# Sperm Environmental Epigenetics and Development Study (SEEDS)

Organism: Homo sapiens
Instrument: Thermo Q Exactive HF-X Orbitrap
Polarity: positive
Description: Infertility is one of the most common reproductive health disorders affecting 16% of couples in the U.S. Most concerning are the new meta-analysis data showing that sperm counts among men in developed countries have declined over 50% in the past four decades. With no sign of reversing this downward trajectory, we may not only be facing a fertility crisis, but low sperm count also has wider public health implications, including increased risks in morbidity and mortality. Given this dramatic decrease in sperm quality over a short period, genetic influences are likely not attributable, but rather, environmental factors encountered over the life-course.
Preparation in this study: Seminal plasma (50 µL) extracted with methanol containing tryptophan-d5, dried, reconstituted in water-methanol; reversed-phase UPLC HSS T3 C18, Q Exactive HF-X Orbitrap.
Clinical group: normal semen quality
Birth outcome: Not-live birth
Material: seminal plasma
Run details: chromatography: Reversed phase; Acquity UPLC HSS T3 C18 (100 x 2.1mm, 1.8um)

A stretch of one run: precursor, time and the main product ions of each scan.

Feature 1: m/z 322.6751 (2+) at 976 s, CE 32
57.0702 (258), 71.0857 (283), 72.9373 (225), 85.1012 (173), 95.0855 (260), 109.1005 (181), 190.8725 (477), 206.8676 (228), 208.8836 (785), 218.8660 (183), 240.0994 (531), 256.0252 (533), 258.0031 (196), 290.9226 (223), 308.9358 (972), 314.0299 (999), 315.0313 (189), 332.0411 (251)

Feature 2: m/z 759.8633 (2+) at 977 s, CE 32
184.0735 (142), 397.9057 (72), 405.8745 (104), 423.8848 (57), 435.9212 (110), 439.9152 (336), 440.9164 (78), 453.9297 (112), 538.8710 (58), 584.9085 (83), 596.8969 (77), 598.8914 (999), 599.8923 (367), 600.8929 (123), 612.8923 (69), 757.8647 (215), 759.8663 (69), 920.8351 (116)

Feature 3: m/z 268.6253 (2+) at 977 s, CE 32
57.0702 (267), 69.0701 (166), 71.0857 (184), 81.0697 (128), 83.0857 (120), 85.1014 (206), 95.0858 (318), 97.1016 (133), 108.9592 (269), 109.1017 (185), 195.9464 (310), 200.8963 (202), 211.9624 (170), 212.9587 (223), 213.9563 (999), 222.9539 (245), 226.9412 (267), 240.9625 (141)

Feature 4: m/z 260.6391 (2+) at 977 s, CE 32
65.2793 (237), 67.9347 (235), 136.9318 (633), 154.9428 (408), 185.9291 (260), 201.8664 (495), 202.8711 (314), 203.9389 (254), 213.9605 (442), 216.0420 (489), 218.8694 (265), 219.8755 (990), 220.8815 (349), 228.9391 (299), 231.9718 (306), 246.0546 (593), 247.0496 (388), 477.2319 (999)

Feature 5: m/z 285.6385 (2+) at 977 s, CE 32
57.0702 (403), 71.0857 (452), 81.0702 (211), 83.0859 (174), 85.1009 (252), 95.0855 (446), 97.1010 (208), 109.1013 (223), 123.1169 (148), 195.9459 (180), 213.9532 (714), 214.9394 (199), 215.9557 (707), 216.9548 (999), 226.9415 (135), 269.9819 (289), 271.9832 (891), 272.9804 (556)

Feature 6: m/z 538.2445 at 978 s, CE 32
62.0601 (14), 67.9913 (14), 183.9310 (12), 184.0731 (17), 185.9468 (61), 210.9308 (18), 213.9405 (256), 214.9376 (14), 215.9567 (438), 216.9546 (65), 228.9413 (94), 241.9722 (32), 243.9280 (35), 253.9714 (44), 269.9681 (105), 271.9829 (999), 272.9805 (47), 538.2419 (159)

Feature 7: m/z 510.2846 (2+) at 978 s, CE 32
72.0811 (89), 213.9458 (282), 215.9566 (411), 216.9540 (187), 269.9779 (157), 271.9828 (999), 272.9807 (190), 306.9067 (114), 341.3046 (959), 342.3062 (218), 351.9496 (76), 362.9300 (84), 464.3240 (88), 467.8691 (76), 536.2487 (103), 537.2468 (87), 538.2436 (555), 539.2495 (266)

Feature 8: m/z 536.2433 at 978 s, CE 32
80.9479 (23), 170.9128 (38), 188.9252 (18), 195.9458 (311), 208.9320 (26), 210.9422 (18), 211.9413 (36), 212.9584 (31), 213.9564 (999), 213.9927 (22), 226.9406 (102), 251.9707 (97), 269.9825 (661), 339.2501 (63), 340.2563 (24), 480.2183 (34), 493.2035 (28), 536.2369 (252)

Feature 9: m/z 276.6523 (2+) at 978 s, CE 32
72.9373 (313), 80.9483 (118), 90.9480 (139), 136.9307 (319), 147.9914 (293), 154.9424 (193), 190.8747 (283), 191.8809 (186), 192.9588 (155), 206.8700 (268), 208.8832 (792), 210.9698 (154), 218.8679 (180), 224.8804 (204), 235.1696 (999), 459.2241 (185), 477.2292 (944), 478.2326 (267)

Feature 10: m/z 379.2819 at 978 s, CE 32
94.8127 (11), 379.2818 (999)

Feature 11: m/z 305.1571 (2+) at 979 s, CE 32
67.0543 (240), 81.0699 (369), 93.0700 (382), 95.0856 (353), 107.0855 (296), 119.0857 (262), 121.1012 (637), 133.1014 (273), 135.1167 (306), 147.1173 (280), 202.8732 (362), 207.1377 (354), 218.8686 (319), 220.8840 (314), 221.1534 (562), 235.1692 (251), 287.2365 (350), 305.1597 (999)

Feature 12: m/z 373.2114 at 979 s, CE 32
80.9474 (40), 82.9446 (10), 121.0184 (8), 283.2633 (150), 284.2673 (66), 373.2090 (999)

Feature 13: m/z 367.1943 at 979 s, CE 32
56.9653 (999), 71.9522 (491), 80.9479 (542), 81.0701 (342), 83.0859 (295), 95.0859 (304), 105.0015 (553), 133.1014 (308), 191.0049 (466), 209.0515 (322), 220.8767 (335), 338.9355 (491)

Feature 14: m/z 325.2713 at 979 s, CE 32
67.9352 (31), 80.9479 (65), 84.9379 (29), 102.9483 (23), 201.8659 (29), 202.8733 (150), 203.8787 (36), 218.8675 (105), 219.8735 (27), 220.8842 (145), 230.8755 (32), 272.9529 (25), 278.9417 (55), 290.9621 (85), 296.9516 (133), 308.9723 (83), 314.9632 (90), 325.2726 (999)

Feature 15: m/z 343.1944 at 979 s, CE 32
56.9651 (34), 71.9520 (23), 84.9600 (6), 105.0014 (11), 110.9753 (9), 123.0106 (6), 153.0213 (6), 165.0230 (9), 171.0333 (6), 183.0335 (5), 193.0542 (9), 211.0646 (12), 240.2327 (11), 283.2650 (10), 294.9590 (6), 343.1946 (999)

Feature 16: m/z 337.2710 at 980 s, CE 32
131.0004 (185), 143.0003 (185), 157.0162 (164), 167.0369 (189), 170.9953 (482), 171.0315 (159), 174.9901 (497), 185.0121 (448), 189.0057 (999), 199.0280 (265), 202.8740 (167), 203.0211 (338), 211.0260 (190), 218.8680 (204), 225.0421 (543), 239.0582 (349), 335.1527 (331), 337.2752 (337)

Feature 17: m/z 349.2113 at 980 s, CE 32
139.0143 (292), 200.8758 (419), 201.8773 (140), 216.8730 (340), 218.8897 (189), 272.9823 (999), 302.9436 (317), 320.9530 (516)

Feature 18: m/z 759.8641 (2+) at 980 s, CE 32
184.0730 (78), 291.8030 (67), 397.9054 (65), 405.8763 (106), 435.9233 (93), 437.9230 (62), 439.9161 (321), 440.9165 (64), 453.9262 (116), 584.9009 (79), 596.9000 (164), 597.9006 (92), 598.8908 (999), 599.8920 (314), 600.8918 (71), 612.8975 (73), 757.8649 (226), 920.8376 (110)

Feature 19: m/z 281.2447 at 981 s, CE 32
57.0704 (282), 80.9481 (293), 81.0703 (207), 85.0286 (242), 95.0856 (213), 97.1010 (184), 109.1018 (292), 121.1023 (228), 165.0917 (376), 180.8897 (443), 208.8857 (435), 225.8869 (215), 226.8924 (382), 238.8953 (194), 245.2290 (257), 250.1769 (211), 266.9870 (226), 281.2470 (999)

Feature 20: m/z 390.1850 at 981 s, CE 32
53.9157 (506), 80.9478 (999), 302.7982 (639)

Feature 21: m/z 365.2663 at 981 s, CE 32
72.9369 (52), 80.9476 (81), 138.0558 (95), 200.8599 (60), 202.8736 (300), 203.8771 (94), 218.8685 (561), 218.9124 (75), 219.8701 (80), 220.8851 (221), 302.7999 (54), 318.9190 (217), 319.1924 (80), 319.9211 (70), 333.1648 (179), 334.1657 (273), 336.9313 (999), 337.9348 (210)

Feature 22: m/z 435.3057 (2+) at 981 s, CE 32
80.9481 (22), 82.9440 (22), 86.0966 (144), 124.9997 (48), 181.0528 (42), 184.0735 (999), 185.0767 (42), 196.9752 (24), 256.0050 (131), 257.0066 (28), 259.0009 (50), 264.2680 (268), 265.2711 (46), 319.1944 (39), 425.8013 (331), 426.2987 (118), 426.7985 (152), 668.5289 (32)

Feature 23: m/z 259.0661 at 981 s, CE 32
67.9349 (32), 80.9482 (100), 82.9445 (101), 102.9495 (31), 167.0197 (71), 170.1191 (43), 183.0154 (67), 185.0306 (242), 197.0308 (116), 201.0249 (66), 201.8663 (32), 212.9464 (28), 215.0402 (921), 218.8669 (156), 219.8759 (82), 227.0483 (92), 231.0369 (50), 245.0506 (999)

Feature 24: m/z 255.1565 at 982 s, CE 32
80.9481 (999), 84.9600 (209), 87.0803 (214), 138.9078 (205), 182.9418 (116), 186.9388 (235), 196.9583 (302), 208.9772 (171), 213.0123 (164), 223.0946 (173), 227.0235 (336), 240.9489 (116), 241.0396 (387)

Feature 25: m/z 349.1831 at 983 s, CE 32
95.0846 (13), 139.0151 (27), 200.8778 (33), 216.8743 (26), 218.8908 (26), 224.2140 (10), 272.9820 (73), 302.7728 (17), 302.9489 (26), 320.9568 (23), 349.1821 (999)

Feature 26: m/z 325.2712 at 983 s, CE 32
67.9352 (16), 80.9482 (40), 84.9373 (21), 201.8666 (18), 202.8728 (106), 203.8783 (24), 218.8685 (75), 219.8742 (22), 220.8845 (110), 221.8855 (13), 242.9056 (15), 272.9559 (13), 278.9428 (40), 290.9618 (50), 296.9536 (92), 308.9724 (64), 314.9633 (47), 325.2719 (999)

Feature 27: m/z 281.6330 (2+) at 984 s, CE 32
57.0703 (237), 69.0701 (184), 71.0858 (152), 83.0856 (150), 95.0858 (228), 97.1014 (121), 170.9142 (153), 188.9243 (118), 195.9458 (277), 213.9563 (999), 226.8944 (115), 226.9420 (349), 250.1780 (595), 269.9827 (420), 299.0611 (136), 365.2150 (129), 445.1829 (117), 501.2028 (391)

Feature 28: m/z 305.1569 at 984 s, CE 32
51.9403 (64), 67.9350 (104), 84.9376 (35), 201.8658 (104), 202.8733 (296), 203.8789 (76), 216.8891 (37), 218.8682 (355), 219.8743 (121), 220.8838 (426), 221.8857 (32), 230.8688 (37), 232.8827 (32), 234.9000 (66), 242.9057 (49), 272.9517 (28), 290.9627 (120), 305.1587 (999)

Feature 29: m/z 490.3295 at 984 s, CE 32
80.9485 (999), 228.0955 (419), 269.0036 (460)

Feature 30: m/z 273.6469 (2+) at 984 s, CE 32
51.9403 (160), 67.9351 (264), 84.9378 (87), 102.9482 (70), 121.0290 (66), 201.8643 (263), 202.8721 (528), 203.8811 (272), 212.9732 (151), 216.8919 (80), 216.9576 (74), 217.8609 (87), 218.8677 (601), 219.8729 (373), 220.8839 (999), 221.8850 (288), 234.8996 (117), 503.2481 (75)

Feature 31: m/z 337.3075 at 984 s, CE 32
67.9351 (192), 189.0072 (183), 201.8656 (261), 202.8731 (709), 203.8792 (151), 208.8827 (138), 218.8672 (987), 219.8734 (283), 220.8838 (694), 230.8687 (154), 242.9074 (187), 258.8642 (189), 272.9564 (152), 290.9639 (701), 308.9025 (161), 308.9758 (604), 335.1658 (238), 337.3033 (999)

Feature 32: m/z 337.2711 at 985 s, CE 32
67.9348 (245), 80.9478 (134), 201.8655 (229), 202.8736 (673), 203.8790 (212), 208.8828 (176), 216.8878 (116), 218.8677 (999), 219.8739 (192), 220.8846 (641), 230.8686 (127), 234.9007 (143), 242.9048 (124), 258.8618 (170), 290.9652 (604), 308.9028 (175), 308.9779 (552), 335.1658 (178)

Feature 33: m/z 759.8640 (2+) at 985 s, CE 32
184.0735 (117), 397.9051 (64), 405.8729 (124), 435.9222 (108), 437.9226 (70), 439.9161 (321), 440.9164 (83), 453.9241 (111), 538.8752 (57), 584.9044 (93), 596.8964 (179), 597.9011 (91), 598.8912 (999), 599.8907 (320), 600.8967 (77), 612.8928 (60), 757.8643 (226), 920.8307 (104)

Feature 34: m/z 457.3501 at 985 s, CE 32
50.8135 (24), 50.8193 (11), 80.9485 (20), 337.1850 (9), 457.3514 (999)

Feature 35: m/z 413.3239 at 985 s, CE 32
80.9475 (192), 91.0541 (175), 130.9995 (246), 157.0170 (145), 167.0362 (180), 171.0034 (165), 181.0517 (285), 189.0108 (281), 195.0675 (233), 223.0973 (152), 231.0147 (452), 237.1149 (151), 245.0317 (642), 259.0483 (344), 273.0645 (267), 287.0758 (188), 301.1414 (999), 395.2084 (140)

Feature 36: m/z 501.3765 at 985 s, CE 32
78.8790 (10), 80.9479 (30), 365.9679 (11), 371.0803 (10), 487.2925 (13), 501.3769 (999)

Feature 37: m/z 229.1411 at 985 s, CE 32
80.9477 (367), 106.9435 (292), 136.9549 (999), 182.9380 (360), 184.9572 (346), 185.0308 (692), 188.9505 (247), 196.9586 (660), 197.0420 (450), 200.9523 (420), 214.9705 (504), 215.0410 (701), 217.0411 (274), 218.8682 (741)

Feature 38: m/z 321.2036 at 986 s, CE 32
80.9476 (76), 82.9439 (49), 91.0786 (48), 144.9958 (59), 160.9888 (57), 163.0060 (64), 175.0054 (62), 188.8782 (95), 203.8706 (56), 204.8728 (141), 205.8804 (54), 206.8882 (191), 220.8708 (106), 222.8830 (253), 288.9281 (56), 289.1779 (102), 306.9423 (189), 321.2051 (999)

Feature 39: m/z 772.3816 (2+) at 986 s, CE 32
184.0739 (307), 302.7990 (173), 435.9256 (176), 437.9237 (218), 439.9134 (523), 453.9313 (153), 584.9050 (245), 596.8956 (464), 597.8899 (151), 598.8920 (999), 599.8854 (305), 612.8987 (210), 743.8978 (178), 755.8580 (166), 757.8631 (411), 758.8643 (264), 914.8340 (229), 916.8524 (204)

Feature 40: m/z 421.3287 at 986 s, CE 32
80.9481 (999), 100.9628 (331), 107.0903 (316), 182.9539 (532), 302.8021 (359)

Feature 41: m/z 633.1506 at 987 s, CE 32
73.9890 (9), 80.9481 (23), 81.0695 (12), 95.0844 (17), 135.1179 (10), 264.2704 (11), 633.1502 (999)

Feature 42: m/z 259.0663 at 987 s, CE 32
67.9350 (45), 80.9482 (127), 82.9445 (94), 167.0191 (124), 170.1179 (40), 183.0156 (45), 185.0294 (291), 197.0296 (151), 201.0241 (66), 201.8636 (61), 212.9455 (38), 213.0257 (65), 215.0402 (960), 218.8692 (107), 219.8740 (116), 227.0477 (92), 231.0327 (35), 245.0504 (999)

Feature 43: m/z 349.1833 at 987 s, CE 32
139.0146 (19), 216.8733 (15), 218.8871 (16), 272.9832 (106), 292.9424 (12), 320.9570 (31), 349.1826 (999)

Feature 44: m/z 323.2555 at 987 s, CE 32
72.9371 (307), 80.9478 (100), 84.9380 (230), 102.9477 (133), 144.9955 (102), 190.8730 (457), 191.8781 (151), 206.8675 (255), 207.8743 (115), 208.8835 (999), 209.8866 (106), 218.8711 (113), 220.8839 (154), 224.8778 (178), 248.8788 (122), 290.9234 (156), 308.9350 (729), 323.2585 (210)

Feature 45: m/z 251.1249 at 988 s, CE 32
80.9479 (102), 98.9843 (999), 99.0802 (213), 116.9850 (106), 132.9798 (107), 137.9719 (80), 143.0018 (225), 149.0235 (126), 158.9971 (120), 161.0125 (550), 171.0019 (82), 173.0117 (890), 174.9934 (129), 191.0244 (133), 195.9140 (113), 219.0182 (374), 236.9483 (104)

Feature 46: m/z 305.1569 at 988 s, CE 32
51.9405 (50), 67.9350 (84), 84.9374 (33), 184.8621 (21), 201.8652 (100), 202.8735 (252), 203.8797 (73), 216.8913 (44), 217.8601 (28), 218.8681 (302), 219.8756 (115), 220.8839 (400), 221.8845 (35), 230.8682 (30), 234.8987 (65), 242.9062 (53), 290.9619 (112), 305.1583 (999)

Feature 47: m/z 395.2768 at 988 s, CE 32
78.9682 (19), 80.9478 (76), 111.7951 (18), 395.2802 (999)

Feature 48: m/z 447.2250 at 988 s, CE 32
80.9476 (604), 150.9915 (238), 166.9845 (372), 194.9809 (999), 233.0286 (234), 327.2922 (715), 375.9440 (171)

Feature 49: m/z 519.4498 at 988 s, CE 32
80.9480 (38), 82.9453 (17), 104.9592 (14), 196.7959 (13), 216.8934 (18), 299.0644 (18), 325.2240 (14), 519.4541 (999)

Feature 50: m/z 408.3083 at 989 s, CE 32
80.9477 (388), 81.0183 (778), 94.0259 (247), 164.1039 (267), 196.1379 (177), 248.1637 (192), 250.1759 (999), 266.1714 (271), 302.7894 (198), 408.3051 (713)

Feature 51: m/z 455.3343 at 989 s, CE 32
80.9478 (114), 113.9402 (49), 158.1694 (47), 189.1011 (42), 202.8732 (45), 203.8796 (84), 217.8580 (58), 255.7874 (46), 308.9342 (48), 411.8636 (71), 455.3358 (999)

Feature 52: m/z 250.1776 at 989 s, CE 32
56.0794 (227), 98.9843 (999), 127.9579 (316), 145.9677 (799), 161.0109 (535), 173.0106 (706), 219.0140 (282), 221.9503 (291), 232.0782 (289), 235.9641 (582)

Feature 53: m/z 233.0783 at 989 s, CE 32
80.9480 (57), 84.9602 (96), 99.0794 (61), 104.9636 (100), 106.9599 (217), 124.9699 (196), 144.0744 (91), 144.1021 (89), 173.0498 (150), 188.0004 (61), 201.0094 (97), 201.0447 (199), 219.0267 (202), 233.0745 (999)

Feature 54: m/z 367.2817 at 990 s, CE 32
89.9065 (81), 189.6600 (84), 191.4335 (81), 367.2764 (999)

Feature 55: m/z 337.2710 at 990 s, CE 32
67.9350 (12), 201.8645 (20), 202.8732 (63), 203.8778 (16), 208.8830 (16), 216.8857 (17), 218.8676 (108), 219.8721 (21), 220.8836 (70), 230.8671 (15), 234.8997 (14), 242.9046 (18), 258.8612 (15), 290.9637 (61), 308.9009 (19), 308.9767 (59), 322.9165 (15), 337.2707 (999)

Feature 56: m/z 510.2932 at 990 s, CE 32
62.9818 (42), 124.9374 (188), 141.9398 (11), 142.9501 (21), 167.9797 (602), 180.9653 (10), 182.9835 (19), 185.9919 (25), 187.9483 (11), 196.9618 (13), 226.0243 (11), 302.7826 (11), 449.2400 (999), 467.2525 (17), 467.8852 (11), 478.2016 (13), 510.2924 (711)

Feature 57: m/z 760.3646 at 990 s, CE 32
72.9371 (127), 184.0735 (999), 190.8735 (153), 208.8836 (129), 291.8035 (264), 292.8096 (148), 297.8125 (134), 303.8022 (162), 307.8052 (168), 308.8045 (131), 397.8988 (144), 405.8697 (290), 435.9153 (202), 439.9152 (686), 440.9205 (136), 453.9265 (168), 598.8914 (848), 599.8871 (285)

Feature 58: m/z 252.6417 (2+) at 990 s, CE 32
57.0703 (126), 74.9373 (140), 87.0805 (314), 95.0854 (121), 98.9843 (553), 99.0807 (250), 141.0541 (335), 163.0076 (125), 175.0062 (239), 179.1067 (179), 180.9249 (103), 195.9131 (239), 196.9192 (100), 197.1171 (999), 210.8835 (198), 220.0157 (177), 221.1153 (149), 461.2351 (220)

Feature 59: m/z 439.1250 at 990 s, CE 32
80.9484 (31), 184.0739 (87), 278.8495 (17), 414.2968 (22), 418.0493 (16), 439.1249 (999)

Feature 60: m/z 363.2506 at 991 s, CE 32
80.9482 (526), 113.9373 (205), 149.0227 (999), 216.8757 (314), 218.8669 (255), 251.1259 (290), 334.9363 (806)

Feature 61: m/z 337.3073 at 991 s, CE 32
67.9347 (166), 80.9475 (195), 201.8645 (239), 202.8729 (708), 208.8828 (153), 218.8675 (999), 219.8734 (309), 220.8825 (596), 230.8687 (123), 234.8998 (152), 242.9050 (162), 258.8618 (144), 272.9501 (129), 290.9649 (577), 308.9013 (194), 308.9766 (509), 309.9741 (132), 322.9239 (180)

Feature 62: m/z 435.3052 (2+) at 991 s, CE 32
80.9479 (71), 86.0969 (117), 184.0734 (999), 184.1085 (71), 185.0751 (41), 209.0834 (45), 237.0797 (84), 238.0803 (81), 256.0044 (118), 264.2682 (269), 265.2697 (68), 347.2977 (36), 389.2046 (47), 405.8771 (37), 425.8009 (342), 426.3019 (64), 426.7993 (239), 606.6878 (36)

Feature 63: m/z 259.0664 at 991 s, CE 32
67.9357 (29), 80.9482 (96), 82.9454 (96), 167.0199 (111), 170.1187 (29), 183.0147 (51), 185.0292 (295), 197.0298 (137), 201.0235 (73), 201.8658 (42), 213.0253 (48), 215.0398 (890), 218.8679 (115), 219.8770 (114), 220.8845 (38), 227.0470 (95), 231.0365 (41), 245.0504 (999)

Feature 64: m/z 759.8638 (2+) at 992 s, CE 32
184.0742 (140), 397.9060 (66), 405.8729 (120), 435.9194 (107), 437.9224 (73), 439.9162 (339), 440.9182 (69), 453.9279 (105), 584.8948 (86), 596.8943 (150), 597.9026 (89), 598.8911 (999), 599.8937 (276), 600.8896 (78), 612.8929 (79), 757.8691 (221), 759.8729 (67), 920.8452 (87)

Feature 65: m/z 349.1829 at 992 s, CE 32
80.9477 (13), 120.9772 (16), 134.9923 (18), 139.0147 (35), 162.9878 (16), 174.9898 (18), 177.0038 (20), 178.9831 (32), 180.9993 (15), 192.9985 (39), 200.8782 (31), 216.8728 (25), 272.9823 (105), 302.9439 (30), 317.1472 (21), 320.9541 (50), 335.1646 (23), 349.1819 (999)

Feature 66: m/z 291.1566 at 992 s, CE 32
51.9405 (189), 57.0705 (173), 72.9375 (292), 84.9381 (398), 102.9488 (248), 176.0818 (525), 190.8746 (220), 201.8668 (368), 202.8759 (229), 203.8811 (185), 208.8840 (762), 218.8657 (999), 219.8749 (534), 220.8826 (534), 249.1843 (716), 259.1153 (834)

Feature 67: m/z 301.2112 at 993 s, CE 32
57.0696 (6), 80.9481 (12), 141.0907 (7), 142.0946 (6), 184.8903 (10), 189.0068 (14), 199.8855 (7), 200.8918 (10), 201.8933 (13), 214.9099 (6), 216.8922 (7), 217.8916 (11), 220.8783 (5), 240.2307 (5), 245.0789 (10), 287.1161 (8), 301.2107 (999)

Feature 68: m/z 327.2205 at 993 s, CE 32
56.9650 (31), 71.9521 (11), 80.9480 (49), 82.9448 (11), 98.9845 (160), 174.9942 (38), 295.1946 (455), 313.2051 (999), 314.2112 (19)

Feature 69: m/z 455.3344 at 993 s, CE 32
50.5894 (31), 50.5954 (14), 113.8439 (5), 455.3345 (999)

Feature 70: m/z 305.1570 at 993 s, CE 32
51.9403 (59), 67.9351 (92), 84.9378 (34), 201.8659 (109), 202.8735 (279), 203.8803 (90), 216.8893 (44), 217.8609 (25), 218.8682 (330), 219.8747 (133), 220.8842 (439), 221.8843 (44), 230.8667 (37), 232.8839 (26), 234.8985 (69), 242.9060 (52), 290.9634 (118), 305.1591 (999)

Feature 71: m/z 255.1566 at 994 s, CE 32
57.0698 (58), 59.9311 (57), 76.9327 (58), 80.9479 (848), 98.9841 (86), 109.1006 (58), 131.0000 (88), 138.9069 (150), 168.9241 (73), 185.0140 (105), 189.0055 (120), 196.9575 (115), 211.0281 (56), 223.0950 (148), 225.0425 (64), 227.0241 (116), 241.0382 (243), 255.1565 (999)

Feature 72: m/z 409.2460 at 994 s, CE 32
80.9479 (139), 116.9856 (93), 131.0005 (94), 145.0171 (112), 158.9951 (247), 170.9947 (160), 173.0116 (316), 174.9900 (309), 177.0066 (156), 181.0530 (95), 185.0132 (104), 187.0281 (120), 189.0056 (314), 313.1675 (660), 331.1772 (999), 345.1986 (122), 349.1870 (496), 351.2292 (113)

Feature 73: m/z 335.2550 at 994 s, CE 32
80.9475 (85), 82.9446 (60), 91.0546 (100), 94.0969 (65), 145.9520 (51), 216.8714 (103), 218.8809 (71), 303.1396 (162), 306.9740 (59), 335.2544 (999)

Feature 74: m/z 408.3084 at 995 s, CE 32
51.9402 (197), 69.0699 (114), 80.9477 (101), 81.0187 (999), 83.9293 (107), 94.0264 (440), 108.0417 (94), 113.0084 (124), 136.0737 (157), 150.0893 (151), 164.1038 (183), 178.1201 (198), 192.1362 (150), 206.1516 (132), 236.1635 (332), 248.1658 (112), 250.1768 (936), 266.1743 (191)
